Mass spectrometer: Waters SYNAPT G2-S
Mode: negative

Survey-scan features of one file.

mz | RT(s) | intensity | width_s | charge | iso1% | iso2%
793.596 | 923 | 1.0e3 | 46 | 1 | 54 | -
940.567 | 923 | 9.0e2 | 289 | - | - | -
700.586 | 923 | 5.3e2 | 20 | - | - | -
397.147 | 923 | 4.9e2 | 312 | - | - | -
1148.852 | 923 | 4.2e2 | 12 | - | - | -
295.183 | 923 | 4.1e2 | 41 | - | - | -
754.637 | 926 | 2.4e3 | 29 | - | - | -
764.522 | 926 | 2.4e3 | 128 | - | - | -
780.650 | 926 | 9.1e2 | 40 | - | - | -
744.608 | 926 | 8.5e2 | 26 | - | - | -
810.659 | 926 | 7.7e2 | 35 | 1 | 53 | -
755.491 | 926 | 4.4e2 | 110 | - | - | -
772.628 | 926 | 4.2e2 | 26 | - | - | -
784.644 | 931 | 2.7e3 | 26 | - | - | -
722.617 | 931 | 1.6e3 | 26 | 1 | 48 | -
774.618 | 931 | 1.2e3 | 23 | - | - | -
852.624 | 931 | 4.8e2 | 20 | - | - | -
792.556 | 931 | 4.1e2 | 46 | - | - | -
807.609 | 934 | 1.5e3 | 26 | 1 | 61 | -
752.622 | 934 | 9.9e2 | 32 | - | - | -
826.644 | 934 | 4.8e2 | 26 | - | - | -
431.175 | 934 | 4.8e2 | 38 | - | - | -
225.154 | 934 | 4.5e2 | 61 | - | - | -
838.683 | 934 | 4.1e2 | 15 | - | - | -
724.631 | 937 | 3.1e3 | 21 | 1 | 49 | -
794.665 | 937 | 1.6e3 | 21 | 1 | 67 | -
714.600 | 937 | 8.2e2 | 15 | - | - | -
836.667 | 937 | 6.3e2 | 41 | 1 | 76 | -
913.533 | 937 | 5.3e2 | 139 | 1 | 73 | -
431.168 | 937 | 5.0e2 | 136 | - | - | -
365.145 | 937 | 4.2e2 | 26 | - | - | -
473.283 | 937 | 4.1e2 | 32 | - | - | -
768.651 | 940 | 4.0e3 | 21 | 1 | 46 | 14
766.637 | 940 | 2.3e3 | 21 | 1 | 45 | -
223.032 | 940 | 1.9e3 | 122 | - | - | -
785.646 | 940 | 1.5e3 | 23 | 1 | 43 | -
758.623 | 940 | 1.3e3 | 18 | 1 | 51 | 54
808.563 | 940 | 1.1e3 | 145 | 1 | 42 | -
230.100 | 940 | 6.8e2 | 376 | - | - | -
726.603 | 940 | 5.0e2 | 24 | - | - | -
806.663 | 940 | 4.8e2 | 15 | - | - | -
722.650 | 940 | 4.8e2 | 15 | - | - | -
805.562 | 943 | 8.3e3 | 110 | 1 | 66 | -
798.660 | 943 | 1.7e3 | 18 | 1 | 53 | -
753.623 | 943 | 1.6e3 | 18 | - | - | -
865.521 | 943 | 1.4e3 | 131 | 1 | 84 | -
736.630 | 943 | 1.1e3 | 21 | - | - | -
821.625 | 943 | 1.1e3 | 21 | 1 | 57 | -
727.610 | 943 | 1.1e3 | 29 | 1 | 66 | -
701.596 | 943 | 1.0e3 | 18 | 1 | 62 | -
836.639 | 943 | 7.6e2 | 23 | - | - | -
988.716 | 943 | 6.9e2 | 18 | - | - | -
791.550 | 943 | 6.3e2 | 128 | - | - | -
823.480 | 943 | 5.7e2 | 148 | - | - | -
850.682 | 943 | 4.4e2 | 40 | - | - | -
836.553 | 946 | 1.0e3 | 133 | - | - | -
267.158 | 946 | 5.2e2 | 358 | - | - | -
738.644 | 949 | 1.7e3 | 37 | 1 | 57 | -
808.679 | 949 | 7.1e2 | 17 | - | - | -
820.676 | 949 | 5.7e2 | 23 | - | - | -
812.672 | 952 | 2.0e3 | 20 | 1 | 47 | -
782.664 | 952 | 1.8e3 | 20 | - | - | -
954.574 | 952 | 1.3e3 | 142 | - | - | -
759.563 | 952 | 1.2e3 | 122 | - | - | -
715.611 | 952 | 1.2e3 | 17 | - | - | -
802.645 | 952 | 9.9e2 | 14 | - | - | -
873.541 | 952 | 7.5e2 | 101 | 1 | 60 | -
850.652 | 952 | 5.1e2 | 23 | - | - | -
807.563 | 955 | 2.8e3 | 116 | - | - | -
750.644 | 955 | 1.9e3 | 26 | 1 | 48 | -
835.639 | 955 | 8.3e2 | 32 | - | - | -
255.065 | 955 | 5.6e2 | 293 | - | - | -
864.696 | 955 | 4.6e2 | 32 | - | - | -
695.502 | 955 | 4.3e2 | 23 | - | - | -
795.535 | 959 | 1.1e3 | 139 | 1 | 74 | 51
742.625 | 959 | 1.0e3 | 20 | - | - | -
822.691 | 959 | 7.8e2 | 23 | - | - | -
173.090 | 959 | 6.9e2 | 367 | - | - | -
956.576 | 959 | 6.6e2 | 93 | - | - | -
837.553 | 959 | 6.2e2 | 107 | - | - | -
863.665 | 959 | 4.2e2 | 23 | - | - | -
834.689 | 959 | 4.1e2 | 20 | - | - | -
729.624 | 963 | 6.3e3 | 17 | 1 | 51 | -
796.678 | 963 | 3.4e3 | 12 | 1 | 54 | -
752.658 | 963 | 2.9e3 | 23 | - | - | -
755.636 | 963 | 2.8e3 | 20 | 1 | 48 | -
703.611 | 963 | 1.5e3 | 17 | - | - | -
786.651 | 963 | 1.1e3 | 12 | - | - | -
219.180 | 963 | 1.1e3 | 376 | - | - | -
270.209 | 963 | 6.3e2 | 226 | - | - | -
864.666 | 963 | 4.7e2 | 15 | - | - | -
284.266 | 963 | 4.5e2 | 113 | - | - | -
223.138 | 963 | 4.2e2 | 213 | - | - | -
781.649 | 966 | 1.0e3 | 17 | - | - | -
1027.749 | 966 | 9.7e2 | 18 | 1 | 49 | -
760.565 | 966 | 9.0e2 | 116 | 1 | 77 | -
764.657 | 966 | 8.6e2 | 12 | - | - | -
611.274 | 966 | 8.3e2 | 472 | - | - | -
849.654 | 966 | 6.6e2 | 26 | - | - | -
162.028 | 966 | 5.8e2 | 232 | - | - | -
847.604 | 966 | 5.3e2 | 149 | 1 | 76 | -
798.535 | 966 | 4.4e2 | 55 | - | - | -
313.198 | 966 | 4.2e2 | 35 | - | - | -
195.145 | 969 | 6.8e2 | 373 | - | - | -
867.524 | 969 | 6.2e2 | 119 | - | - | -
848.699 | 969 | 5.3e2 | 23 | - | - | -
425.348 | 969 | 4.8e2 | 250 | - | - | -
766.671 | 972 | 1.6e3 | 12 | - | - | -
717.625 | 972 | 1.2e3 | 12 | - | - | -
743.637 | 975 | 2.0e3 | 15 | 1 | 63 | -
778.670 | 975 | 1.9e3 | 9 | - | - | -
810.692 | 975 | 1.3e3 | 12 | - | - | -
955.577 | 975 | 9.8e2 | 116 | - | - | -
912.528 | 975 | 6.1e2 | 15 | - | - | -
193.094 | 975 | 5.0e2 | 370 | - | - | -
1031.738 | 978 | 4.2e3 | 9 | - | - | -
835.552 | 978 | 1.6e3 | 104 | - | - | -
834.593 | 978 | 8.2e2 | 99 | 1 | 52 | -
964.770 | 978 | 6.9e2 | 17 | 1 | 70 | -
293.210 | 978 | 4.8e2 | 191 | - | - | -
293.138 | 978 | 4.8e2 | 87 | - | - | -
242.084 | 978 | 4.7e2 | 289 | - | - | -
309.168 | 981 | 6.0e3 | 318 | - | - | -
757.652 | 981 | 3.7e3 | 17 | 1 | 62 | -
731.639 | 981 | 3.2e3 | 14 | - | - | -
780.686 | 981 | 2.5e3 | 14 | - | - | -
783.665 | 981 | 2.3e3 | 20 | 1 | 51 | -
227.133 | 981 | 7.9e2 | 253 | - | - | -
241.147 | 981 | 7.8e2 | 364 | - | - | -
239.132 | 981 | 6.7e2 | 367 | - | - | -
84.950 | 981 | 4.3e2 | 90 | - | - | -
833.592 | 988 | 1.3e3 | 128 | - | - | -
867.564 | 988 | 5.9e2 | 116 | - | - | -
771.665 | 988 | 5.5e2 | 14 | - | - | -
978.786 | 988 | 5.1e2 | 26 | - | - | -
869.565 | 988 | 4.2e2 | 75 | - | - | -
199.103 | 988 | 4.1e2 | 90 | - | - | -
713.423 | 991 | 3.7e3 | 388 | 1 | 42 | -
154.983 | 991 | 2.5e3 | 235 | - | - | -
236.911 | 991 | 2.2e3 | 203 | - | - | -
310.171 | 991 | 1.4e3 | 250 | - | - | -
1055.779 | 991 | 8.8e2 | 23 | 1 | 68 | -
187.104 | 991 | 8.2e2 | 363 | - | - | -
237.114 | 991 | 7.8e2 | 238 | - | - | -
277.180 | 991 | 5.6e2 | 350 | - | - | -
323.182 | 991 | 5.3e2 | 373 | - | - | -
616.314 | 991 | 5.1e2 | 119 | - | - | -
269.138 | 991 | 4.9e2 | 197 | - | - | -
367.276 | 991 | 4.9e2 | 247 | - | - | -
287.184 | 991 | 4.7e2 | 154 | - | - | -
924.740 | 991 | 4.6e2 | 20 | - | - | -
465.150 | 991 | 4.6e2 | 29 | - | - | -
267.124 | 991 | 4.5e2 | 142 | - | - | -
171.110 | 991 | 4.2e2 | 168 | - | - | -
960.777 | 991 | 4.1e2 | 18 | - | - | -
294.948 | 994 | 6.2e3 | 203 | - | - | -
879.595 | 994 | 2.5e3 | 98 | 1 | 39 | 12
309.142 | 994 | 1.9e3 | 328 | - | - | -
271.228 | 994 | 1.8e3 | 256 | - | - | -
966.787 | 994 | 1.6e3 | 12 | - | - | -
152.987 | 994 | 1.0e3 | 221 | - | - | -
992.799 | 994 | 9.8e2 | 15 | 1 | 72 | -
283.190 | 994 | 8.6e2 | 212 | - | - | -
233.158 | 994 | 8.4e2 | 382 | - | - | -
920.750 | 994 | 7.7e2 | 35 | - | - | -
180.998 | 994 | 6.0e2 | 238 | - | - | -
292.947 | 994 | 5.4e2 | 382 | - | - | -
257.214 | 994 | 5.3e2 | 253 | - | - | -
710.581 | 994 | 5.3e2 | 81 | - | - | -
909.606 | 994 | 5.1e2 | 131 | - | - | -
323.217 | 994 | 4.8e2 | 119 | - | - | -
285.133 | 994 | 4.7e2 | 184 | - | - | -
195.033 | 994 | 4.4e2 | 215 | - | - | -
258.052 | 994 | 4.0e2 | 119 | - | - | -
115.931 | 998 | 7.0e3 | 367 | - | - | -
429.136 | 998 | 9.4e2 | 148 | - | - | -
989.708 | 998 | 8.6e2 | 133 | 1 | 53 | -
639.407 | 998 | 7.7e2 | 177 | - | - | -
937.553 | 998 | 6.6e2 | 107 | 1 | 94 | -
974.790 | 998 | 5.7e2 | 18 | - | - | -
93.057 | 998 | 5.0e2 | 50 | - | - | -
360.965 | 998 | 4.9e2 | 247 | - | - | -
356.153 | 998 | 4.0e2 | 23 | - | - | -
808.713 | 1001 | 1.5e3 | 12 | - | - | -
785.680 | 1001 | 1.2e3 | 12 | - | - | -
934.766 | 1001 | 6.0e2 | 34 | - | - | -
296.949 | 1001 | 4.2e2 | 148 | - | - | -
962.791 | 1004 | 7.9e2 | 29 | 1 | 67 | -
716.424 | 1004 | 6.0e2 | 382 | - | - | -
99.937 | 1007 | 3.0e3 | 382 | - | - | -
1102.784 | 1007 | 1.1e3 | 20 | - | - | -
291.158 | 1007 | 8.7e2 | 273 | - | - | -
904.761 | 1007 | 7.8e2 | 15 | - | - | -
198.973 | 1007 | 7.4e2 | 206 | - | - | -
325.160 | 1007 | 6.8e2 | 277 | - | - | -
980.595 | 1007 | 6.7e2 | 119 | - | - | -
659.358 | 1007 | 6.2e2 | 113 | - | - | -
598.469 | 1007 | 5.6e2 | 50 | - | - | -
487.280 | 1007 | 5.2e2 | 181 | - | - | -
319.223 | 1007 | 5.1e2 | 99 | - | - | -
